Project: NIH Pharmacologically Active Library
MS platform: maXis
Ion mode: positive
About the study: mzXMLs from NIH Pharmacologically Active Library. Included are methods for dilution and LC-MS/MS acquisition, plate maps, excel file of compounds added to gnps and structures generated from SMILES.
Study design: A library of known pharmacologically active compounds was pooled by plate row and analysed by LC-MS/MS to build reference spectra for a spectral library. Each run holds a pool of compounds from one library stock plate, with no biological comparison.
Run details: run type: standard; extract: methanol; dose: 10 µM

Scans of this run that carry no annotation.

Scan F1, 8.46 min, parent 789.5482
117.093[16];
122.090[16];
124.084[15];
125.090[15];
139.141[16];
148.085[18];
153.055[16];
154.086[15];
192.079[15];
207.091[17];
235.102[30];
252.098[16];
261.069[29];
279.092[27];
339.840[16];
341.151[15];
347.793[18];
446.284[17];
449.215[20];
508.267[15];
534.571[16];
617.395[28];
621.359[19];
664.442[17];
673.464[21];
729.529[18];
732.565[18];
773.482[20];
786.027[16];
786.514[26];
786.604[22];
787.047[16];
787.288[16];
787.559[30];
788.020[16];
789.545[100]

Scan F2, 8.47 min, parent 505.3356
102.119[21];
112.077[20];
171.081[10];
184.886[17];
184.965[11];
207.112[14];
226.209[13];
231.099[18];
232.102[15];
246.148[18];
252.860[15];
289.354[14];
311.144[16];
327.158[16];
340.372[13];
341.835[20];
345.199[15];
381.182[11];
391.372[10];
405.183[20];
427.736[17];
436.229[8];
441.286[10];
465.303[9];
466.313[15];
472.458[13];
488.253[14];
500.503[9];
502.339[14];
502.388[15];
503.284[18];
503.292[11];
503.311[11];
503.371[31];
503.455[9];
505.332[100]

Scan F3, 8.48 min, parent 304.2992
91.056[65];
113.127[32];
115.083[33];
116.001[27];
116.967[20];
118.919[38];
120.083[25];
122.094[20];
129.072[29];
131.077[28];
132.079[22];
145.087[31];
151.066[28];
153.977[28];
161.111[32];
162.091[38];
172.020[29];
172.116[32];
179.124[24];
184.105[24];
187.142[21];
188.099[22];
189.028[28];
204.131[24];
205.182[30];
211.086[23];
212.154[27];
212.235[100];
213.236[59];
217.158[31];
217.182[30];
227.203[31];
250.091[21];
256.171[25];
276.155[25];
287.150[23]

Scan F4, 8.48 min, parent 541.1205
124.079[14];
128.993[12];
147.059[12];
149.023[10];
163.144[19];
168.051[10];
184.886[14];
217.176[10];
232.183[16];
253.870[10];
270.207[10];
277.154[10];
298.186[12];
299.070[12];
301.049[12];
303.312[13];
328.953[14];
329.961[11];
341.209[14];
344.182[13];
346.980[16];
350.216[12];
371.160[10];
379.132[13];
391.273[12];
410.257[10];
420.199[13];
423.178[10];
465.407[15];
539.288[13];
539.372[11];
541.117[100]

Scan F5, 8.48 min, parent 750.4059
101.059[9];
189.160[9];
226.954[9];
291.182[9];
302.023[8];
308.890[9];
332.152[7];
334.066[7];
345.169[9];
363.295[8];
379.178[8];
386.171[9];
387.824[8];
413.255[8];
417.677[7];
441.285[8];
472.167[7];
489.187[10];
546.286[8];
571.234[7];
629.421[7];
639.262[7];
653.298[8];
655.314[10];
671.436[7];
693.340[27];
694.360[12];
695.347[11];
696.341[13];
705.400[8];
709.377[95];
710.380[57];
710.473[11];
711.382[100];
712.380[29];
724.859[7]

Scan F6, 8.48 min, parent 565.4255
158.962[18];
170.083[16];
177.054[21];
197.968[13];
200.150[18];
201.035[21];
217.105[17];
226.952[31];
250.151[18];
254.200[13];
275.176[17];
282.281[16];
296.072[17];
301.031[14];
309.090[15];
311.295[15];
312.321[20];
319.150[14];
337.118[16];
397.248[17];
431.398[15];
453.227[16];
459.289[27];
471.026[18];
477.388[14];
481.241[15];
488.274[16];
494.402[18];
515.539[16];
519.887[13];
524.339[22];
550.467[20];
562.416[39];
563.376[100];
563.606[14];
565.418[36]

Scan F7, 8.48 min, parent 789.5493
108.049[14];
158.954[15];
161.094[26];
166.127[33];
175.032[17];
175.072[15];
201.052[15];
205.085[15];
206.088[20];
206.153[19];
207.101[21];
232.997[14];
233.082[17];
235.101[21];
236.106[16];
279.086[31];
280.081[16];
347.302[17];
354.146[16];
435.169[15];
486.301[15];
548.353[18];
565.295[18];
565.426[15];
604.448[16];
617.395[34];
625.697[17];
675.450[15];
677.425[24];
682.119[18];
728.534[15];
729.516[25];
730.567[27];
786.583[18];
787.575[24];
789.545[100]

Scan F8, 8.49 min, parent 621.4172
96.078[17];
155.108[12];
158.966[14];
164.926[13];
175.037[14];
186.897[14];
186.952[14];
211.149[16];
236.908[14];
240.241[12];
240.960[12];
242.960[19];
254.076[12];
256.927[21];
257.166[13];
282.210[20];
289.127[13];
307.800[15];
311.298[12];
312.289[12];
313.190[15];
327.078[15];
341.356[11];
342.769[14];
410.117[12];
483.378[13];
493.226[13];
500.675[12];
501.107[15];
540.343[12];
578.368[12];
618.411[15];
618.488[15];
619.404[23];
619.437[15];
621.415[100]

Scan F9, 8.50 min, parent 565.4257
90.983[12];
109.094[9];
121.883[13];
129.988[11];
134.107[13];
145.099[14];
149.108[8];
157.107[8];
158.960[13];
184.885[10];
192.992[9];
226.952[9];
227.101[11];
259.063[10];
262.128[8];
265.088[10];
284.301[9];
291.073[11];
317.201[12];
339.146[8];
339.307[10];
359.160[11];
397.237[15];
445.405[8];
462.272[12];
491.331[9];
519.483[8];
523.342[8];
523.396[12];
546.342[9];
562.359[14];
562.412[10];
562.874[10];
563.275[9];
563.377[100];
565.420[82]

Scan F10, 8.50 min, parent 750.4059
115.072[9];
137.131[12];
158.965[9];
175.960[10];
179.066[10];
197.979[9];
259.313[12];
314.188[9];
338.135[10];
345.121[9];
347.202[11];
401.173[9];
448.296[9];
487.182[13];
505.206[9];
561.340[10];
632.406[9];
641.342[9];
651.575[9];
656.313[9];
662.785[11];
677.329[9];
685.434[11];
693.351[30];
694.344[11];
694.382[12];
695.342[12];
695.360[17];
705.131[10];
706.305[11];
709.377[100];
710.385[41];
711.378[62];
712.369[20];
713.374[15];
746.932[12]

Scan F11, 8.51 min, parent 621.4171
86.990[10];
107.969[16];
121.056[14];
123.081[17];
158.954[13];
171.118[15];
176.140[12];
186.938[13];
197.977[12];
234.193[12];
242.852[11];
271.157[12];
277.201[12];
283.255[13];
311.296[23];
332.221[14];
340.346[18];
394.271[11];
447.264[12];
459.268[10];
545.352[12];
554.387[10];
565.455[18];
579.480[16];
581.444[10];
583.305[12];
583.315[11];
583.386[10];
589.445[12];
591.012[16];
616.609[10];
618.439[11];
619.408[19];
619.454[13];
619.717[13];
621.414[100]

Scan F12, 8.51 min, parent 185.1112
58.947[4];
98.963[33];
105.068[33];
115.057[41];
118.969[17];
126.969[36];
128.055[26];
128.962[30];
131.065[37];
131.846[31];
141.080[26];
142.060[27];
142.079[39];
143.073[32];
143.965[34];
144.000[40];
155.063[34];
155.088[32];
156.051[35];
156.081[100];
157.087[34];
166.073[30];
168.080[38];
169.074[98];
170.077[99];
170.109[26];
171.076[34];
171.118[37];
172.085[24];
173.079[34];
174.112[11];
183.075[38]

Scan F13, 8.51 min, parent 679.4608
117.092[20];
205.151[16];
214.967[22];
227.197[15];
238.114[14];
247.192[16];
251.037[21];
255.230[16];
270.973[17];
317.258[18];
319.101[18];
333.147[16];
363.170[15];
387.185[15];
389.256[18];
390.986[24];
413.227[17];
417.185[16];
439.199[18];
445.267[18];
495.257[26];
496.227[16];
496.262[17];
553.853[15];
607.393[16];
608.565[21];
610.083[22];
612.918[21];
644.709[24];
663.443[14];
676.439[18];
676.770[15];
677.044[16];
677.433[38];
677.490[32];
679.461[100]

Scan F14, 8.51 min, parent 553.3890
125.895[8];
126.065[10];
128.955[8];
129.986[10];
156.081[6];
165.159[9];
175.011[7];
177.166[7];
215.095[7];
218.798[9];
226.092[6];
261.120[7];
278.282[7];
281.048[7];
297.193[10];
298.313[6];
298.351[7];
299.066[6];
300.203[6];
301.249[8];
369.211[8];
385.194[9];
418.463[8];
419.224[7];
425.208[8];
483.282[7];
484.114[7];
508.536[6];
550.304[8];
550.625[22];
550.822[11];
551.102[6];
551.360[18];
551.495[7];
551.625[10];
553.387[100]

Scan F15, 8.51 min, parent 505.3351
104.997[17];
110.990[25];
122.103[30];
133.088[21];
141.885[19];
157.085[21];
162.964[23];
165.105[19];
171.138[24];
184.884[17];
185.889[14];
202.891[23];
213.109[20];
226.161[14];
235.184[15];
251.116[22];
252.866[17];
252.888[21];
255.026[17];
263.115[20];
291.080[14];
369.945[18];
370.229[15];
419.139[18];
429.499[13];
458.228[11];
462.191[11];
462.315[16];
464.294[18];
465.315[14];
471.324[15];
484.337[15];
487.259[16];
502.383[21];
503.302[12];
505.333[100]

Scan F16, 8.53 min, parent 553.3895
59.074[10];
92.036[8];
125.098[12];
125.126[11];
152.064[8];
158.962[9];
184.890[7];
274.138[11];
283.075[10];
344.150[7];
361.046[10];
369.208[20];
386.200[9];
409.917[11];
421.972[7];
428.795[9];
438.194[10];
445.280[9];
445.801[8];
481.115[7];
501.015[10];
505.503[8];
515.400[8];
532.333[7];
549.997[9];
550.109[8];
550.622[17];
551.351[16];
551.636[7];
553.387[100]

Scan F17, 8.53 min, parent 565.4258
63.095[15];
112.143[14];
145.102[12];
157.125[10];
158.959[25];
214.871[10];
223.124[15];
226.950[10];
229.170[12];
230.154[10];
236.119[11];
237.225[11];
257.927[10];
281.299[12];
282.308[12];
283.229[14];
283.738[11];
290.097[10];
323.078[10];
327.212[15];
363.176[13];
369.219[10];
388.201[14];
389.202[10];
400.187[13];
440.154[10];
455.464[10];
475.457[10];
482.253[10];
490.332[10];
505.266[11];
507.330[12];
555.763[14];
562.411[11];
562.587[12];
563.377[100]

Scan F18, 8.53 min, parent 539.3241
129.986[9];
143.011[9];
149.053[10];
198.970[10];
202.076[9];
212.186[7];
231.993[8];
235.041[7];
265.163[10];
265.959[7];
267.209[8];
273.147[7];
281.049[7];
300.697[7];
311.130[8];
345.977[9];
348.183[8];
350.214[10];
369.208[8];
369.315[8];
376.259[8];
421.658[10];
441.214[40];
442.161[7];
442.211[17];
466.855[8];
497.279[100];
497.369[9];
498.124[8];
498.279[41];
498.471[8];
499.284[10];
499.322[8];
524.313[7];
537.166[9];
537.393[24]

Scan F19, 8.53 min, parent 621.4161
53.956[10];
109.070[12];
115.070[10];
180.093[14];
184.895[13];
198.953[11];
216.927[14];
226.954[13];
229.005[10];
240.955[19];
242.968[11];
251.053[12];
297.211[10];
309.272[11];
321.991[11];
327.072[11];
344.073[12];
347.793[13];
371.168[11];
375.291[13];
410.255[11];
411.141[12];
450.470[12];
501.604[12];
506.318[11];
545.404[10];
577.333[11];
578.495[11];
579.462[14];
580.320[11];
618.423[12];
619.075[13];
619.386[21];
619.425[16];
619.783[14];
621.420[100]

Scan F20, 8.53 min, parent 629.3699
136.111[20];
137.132[20];
147.065[19];
158.962[20];
164.921[18];
184.884[31];
226.946[15];
231.094[18];
251.050[18];
253.066[17];
272.917[16];
281.049[22];
307.057[21];
307.119[30];
312.290[20];
313.128[17];
313.695[19];
315.170[15];
357.146[16];
363.190[21];
364.161[21];
364.306[16];
369.257[18];
389.237[16];
441.190[22];
525.357[22];
563.367[20];
581.567[17];
600.370[19];
603.446[17];
626.346[16];
626.397[25];
626.436[21];
627.398[21];
627.503[17];
629.368[100]

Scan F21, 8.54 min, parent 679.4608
129.992[19];
133.081[20];
147.113[16];
161.105[14];
162.132[14];
172.956[13];
216.927[14];
227.204[13];
246.145[17];
260.131[13];
339.143[19];
363.178[13];
382.166[16];
383.138[18];
401.410[13];
431.259[17];
453.792[14];
483.318[19];
484.294[21];
490.332[13];
496.282[14];
546.581[15];
550.338[14];
565.419[13];
570.875[13];
574.456[18];
589.340[13];
591.439[13];
608.411[13];
632.793[13];
643.362[15];
675.473[16];
676.502[15];
677.431[28];
677.471[24];
679.455[100]

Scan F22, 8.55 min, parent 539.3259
93.068[3];
132.075[3];
143.013[3];
168.049[3];
179.973[3];
184.889[3];
188.091[3];
229.164[3];
235.046[3];
277.042[4];
285.030[3];
299.059[5];
310.211[3];
323.704[3];
365.195[3];
371.164[5];
377.255[3];
385.148[3];
386.153[3];
412.220[4];
413.689[3];
428.325[3];
429.285[3];
441.215[32];
441.286[3];
442.227[10];
443.223[3];
489.877[3];
497.278[100];
498.281[26];
498.357[5];
499.285[8];
536.374[3];
537.244[3];
537.394[7];
539.322[8]

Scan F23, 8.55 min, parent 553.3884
122.125[12];
142.883[10];
167.160[10];
183.097[12];
186.085[12];
199.090[10];
210.049[10];
220.087[12];
227.039[9];
237.172[12];
240.170[10];
242.846[9];
251.185[13];
282.944[10];
296.330[8];
301.177[10];
310.313[9];
326.298[9];
340.262[9];
344.286[12];
353.143[12];
357.180[9];
370.210[14];
372.012[11];
385.195[14];
423.740[10];
436.204[8];
466.248[12];
547.576[11];
550.624[12];
550.687[9];
551.319[11];
551.361[31];
551.635[9];
551.676[17];
553.386[100]

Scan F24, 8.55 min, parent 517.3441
45.064[14];
129.984[15];
147.115[25];
161.132[18];
175.011[32];
185.892[18];
189.081[17];
193.231[20];
197.781[15];
214.244[22];
219.137[23];
230.045[27];
250.785[18];
251.047[100];
252.051[30];
252.873[22];
253.107[14];
256.121[19];
260.790[17];
269.916[23];
307.015[19];
307.110[93];
308.107[33];
312.832[19];
363.167[66];
363.209[22];
364.172[78];
375.213[16];
420.244[17];
443.207[14];
458.344[14];
459.239[18];
514.510[17];
515.355[26];
515.403[17];
515.445[36]

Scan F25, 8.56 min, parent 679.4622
107.079[20];
115.089[16];
129.981[19];
131.070[19];
133.090[21];
133.976[16];
147.062[26];
158.959[18];
161.114[21];
163.124[24];
175.075[20];
175.140[20];
198.122[17];
216.912[16];
226.943[23];
226.964[18];
243.933[21];
261.073[16];
298.162[22];
301.903[21];
334.249[19];
434.742[18];
438.156[17];
442.433[20];
449.097[19];
497.262[21];
498.310[19];
558.487[21];
590.036[18];
621.409[17];
669.830[18];
676.450[20];
676.957[18];
677.447[74];
677.548[21];
679.458[100]

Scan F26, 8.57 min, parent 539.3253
129.987[19];
147.067[14];
158.965[14];
184.888[24];
185.046[16];
205.976[14];
261.124[16];
266.965[14];
267.225[23];
275.276[17];
292.110[17];
303.208[18];
309.114[12];
365.176[14];
369.203[13];
385.151[12];
386.152[20];
411.404[12];
424.248[13];
427.332[17];
441.214[46];
442.220[14];
480.988[15];
483.287[15];
497.273[100];
498.282[40];
499.295[16];
533.232[12];
536.376[13];
536.569[12];
537.287[18];
537.339[42];
537.396[45];
537.525[16];
537.580[16];
539.328[12]

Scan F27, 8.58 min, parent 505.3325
132.982[25];
133.069[14];
158.099[17];
162.141[23];
176.108[22];
183.094[17];
184.891[19];
192.189[25];
207.103[19];
213.921[19];
232.114[18];
235.187[20];
254.902[14];
257.981[22];
281.826[15];
305.729[19];
315.283[18];
328.802[19];
359.217[17];
363.178[20];
365.202[15];
368.282[16];
386.230[14];
404.249[15];
407.204[18];
421.220[19];
424.506[19];
436.253[22];
441.361[16];
457.283[18];
459.175[16];
498.305[22];
503.320[20];
503.352[20];
503.416[16];
505.334[100]

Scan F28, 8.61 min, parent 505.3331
97.030[12];
129.981[17];
132.984[14];
142.058[17];
155.058[14];
205.071[13];
206.018[14];
218.919[12];
219.089[11];
231.102[12];
232.086[14];
314.692[15];
328.249[15];
332.166[13];
340.121[14];
347.128[12];
355.206[19];
359.149[15];
363.241[16];
371.179[14];
381.165[12];
389.271[18];
393.109[12];
403.969[12];
422.809[15];
425.244[14];
457.261[12];
462.241[13];
484.153[14];
502.360[14];
502.390[20];
503.114[20];
503.291[11];
503.314[12];
503.422[12];
505.329[100]

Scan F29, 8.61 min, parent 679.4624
184.892[18];
197.973[16];
232.897[13];
237.110[12];
293.819[11];
327.168[11];
343.994[14];
375.220[17];
381.181[16];
383.138[11];
384.148[16];
405.278[13];
413.262[15];
439.220[13];
440.198[11];
461.412[11];
483.220[14];
495.242[14];
495.276[14];
495.979[15];
498.691[14];
505.331[11];
512.686[16];
545.741[13];
565.975[13];
583.487[15];
607.401[24];
642.844[11];
660.618[15];
665.102[13];
676.018[13];
677.391[16];
677.445[18];
677.503[14];
677.904[11];
679.456[100]

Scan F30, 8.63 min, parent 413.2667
67.073[30];
126.125[58];
162.152[64];
165.161[72];
173.073[41];
176.976[53];
185.117[83];
186.083[100];
187.107[52];
212.140[56];
232.205[28];
237.801[53];
240.142[20];
245.174[52];
256.213[80];
258.957[48];
261.175[92];
270.184[41];
278.977[63];
287.191[64];
301.132[94];
317.152[55];
331.967[55];
369.215[53];
373.118[28];
403.434[64];
409.485[58];
410.299[45];
411.404[56]

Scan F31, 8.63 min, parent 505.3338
113.034[30];
123.035[18];
123.955[14];
158.956[21];
161.989[19];
184.889[18];
197.137[20];
200.945[18];
206.227[29];
226.179[26];
236.982[20];
240.216[24];
250.983[19];
252.871[18];
253.871[16];
254.153[18];
303.142[18];
333.209[17];
351.186[20];
357.138[25];
358.275[17];
362.147[25];
405.319[14];
407.184[21];
408.306[27];
420.717[24];
421.199[15];
435.227[16];
447.302[18];
463.291[22];
465.389[20];
476.476[25];
503.316[18];
503.350[28];
503.785[12];
505.338[100]

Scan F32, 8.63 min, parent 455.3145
108.076[62];
128.955[83];
142.060[21];
157.095[52];
184.887[78];
187.123[41];
189.015[100];
209.159[59];
216.101[78];
217.135[72];
222.913[76];
225.198[84];
227.126[41];
228.162[76];
239.203[53];
246.101[48];
253.097[53];
255.141[95];
256.130[79];
257.138[62];
301.147[97];
314.248[48];
318.227[62];
318.792[45];
343.006[19];
343.212[52];
345.872[34];
354.300[62];
358.309[62];
363.208[69];
396.246[47];
441.261[91];
453.317[52]

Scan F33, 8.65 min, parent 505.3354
80.907[12];
101.056[11];
107.086[10];
137.135[21];
158.964[12];
168.086[13];
184.896[15];
185.885[17];
188.078[13];
236.989[13];
252.874[10];
269.162[12];
270.811[12];
275.043[13];
303.195[11];
304.295[18];
349.161[12];
367.154[10];
372.167[14];
377.133[10];
381.191[13];
388.238[13];
411.111[11];
413.281[11];
421.228[11];
437.329[15];
441.317[15];
457.034[13];
464.249[12];
473.269[10];
489.311[11];
502.380[17];
502.387[11];
503.287[22];
503.823[11];
505.338[100]

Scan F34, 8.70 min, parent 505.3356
109.106[15];
111.112[14];
143.021[10];
149.131[10];
159.116[17];
160.078[10];
162.093[12];
217.200[15];
224.873[14];
232.976[10];
237.135[13];
252.876[12];
264.078[8];
265.170[14];
277.191[11];
284.808[8];
321.327[15];
322.245[10];
329.123[8];
334.791[11];
362.238[12];
401.230[9];
404.222[13];
406.446[10];
410.803[13];
421.221[9];
433.374[10];
457.356[10];
465.316[16];
478.277[12];
483.265[11];
502.370[9];
503.306[9];
503.353[11];
503.438[13];
505.331[100]

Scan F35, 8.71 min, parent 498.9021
107.965[49];
133.097[77];
135.058[28];
158.965[100];
159.969[46];
162.877[54];
164.109[64];
184.888[77];
205.947[17];
224.938[32];
225.975[58];
226.953[67];
227.186[67];
271.232[59];
275.795[70];
284.785[49];
310.015[46];
329.188[45];
331.942[52];
386.274[68];
425.262[23];
442.152[58];
456.454[13];
464.273[55];
466.167[80];
496.336[74];
496.370[49];
496.837[54];
497.284[58];
497.324[78];
497.382[36]

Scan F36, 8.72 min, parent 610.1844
51.982[27];
56.032[25];
147.068[27];
149.045[50];
167.065[28];
207.029[29];
207.960[27];
209.003[23];
221.079[50];
222.083[34];
223.064[27];
239.095[84];
251.968[24];
262.947[23];
266.996[68];
269.867[27];
281.054[100];
282.053[31];
285.009[60];
286.012[48];
289.205[24];
299.061[54];
300.048[30];
300.066[41];
306.238[24];
326.961[32];
344.974[36];
348.777[24];
355.069[88];
356.068[62];
357.065[28];
400.992[24];
416.051[28];
607.400[37];
608.367[27];
608.425[39]

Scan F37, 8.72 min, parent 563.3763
133.090[13];
150.087[9];
158.967[13];
173.068[15];
184.892[20];
226.954[16];
240.960[14];
249.186[14];
268.283[15];
274.187[13];
291.100[9];
293.892[14];
313.321[17];
341.205[14];
358.825[11];
363.098[13];
376.212[10];
376.266[19];
395.165[12];
409.142[9];
429.293[14];
445.262[9];
452.253[15];
482.272[11];
491.367[10];
493.297[10];
504.379[12];
505.314[13];
515.268[16];
520.273[9];
535.266[11];
561.135[12];
561.351[13];
561.411[9];
561.468[9];
563.370[100]

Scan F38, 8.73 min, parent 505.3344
75.906[14];
130.876[17];
130.913[16];
141.139[27];
145.010[23];
147.035[5];
184.890[17];
197.126[14];
232.081[15];
243.942[12];
258.179[17];
285.134[17];
309.125[15];
337.118[13];
338.355[12];
342.328[10];
352.175[18];
357.209[12];
371.317[5];
392.700[7];
396.781[8];
409.203[13];
416.210[18];
418.255[7];
429.272[13];
434.360[12];
436.495[10];
442.231[12];
474.072[18];
501.340[3];
502.372[14];
503.318[14];
505.330[100]

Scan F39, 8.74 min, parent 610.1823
147.062[25];
148.068[21];
149.042[41];
168.051[20];
186.984[18];
207.036[19];
209.012[18];
221.082[36];
222.078[25];
225.045[49];
239.092[63];
249.956[19];
265.017[20];
266.998[54];
267.991[36];
268.983[41];
281.047[47];
282.049[20];
283.022[31];
283.043[32];
284.045[30];
285.006[30];
287.002[27];
299.062[56];
303.017[17];
326.965[37];
344.960[21];
355.068[100];
356.076[49];
401.981[19];
418.985[25];
419.993[25];
420.998[24];
452.655[19];
569.428[19];
608.421[69]

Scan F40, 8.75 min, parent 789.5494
108.082[24];
108.945[18];
129.988[42];
158.965[20];
171.071[21];
205.084[21];
206.922[19];
219.066[19];
227.197[20];
233.078[50];
235.095[25];
261.074[25];
265.950[20];
279.087[61];
280.082[23];
291.885[19];
312.891[19];
460.775[24];
504.370[21];
506.272[19];
551.331[23];
553.362[20];
555.686[21];
579.691[21];
618.409[19];
674.462[20];
729.517[34];
737.510[29];
774.572[25];
786.181[20];
786.565[41];
786.595[25];
787.493[23];
787.568[25];
788.041[19];
789.543[100]
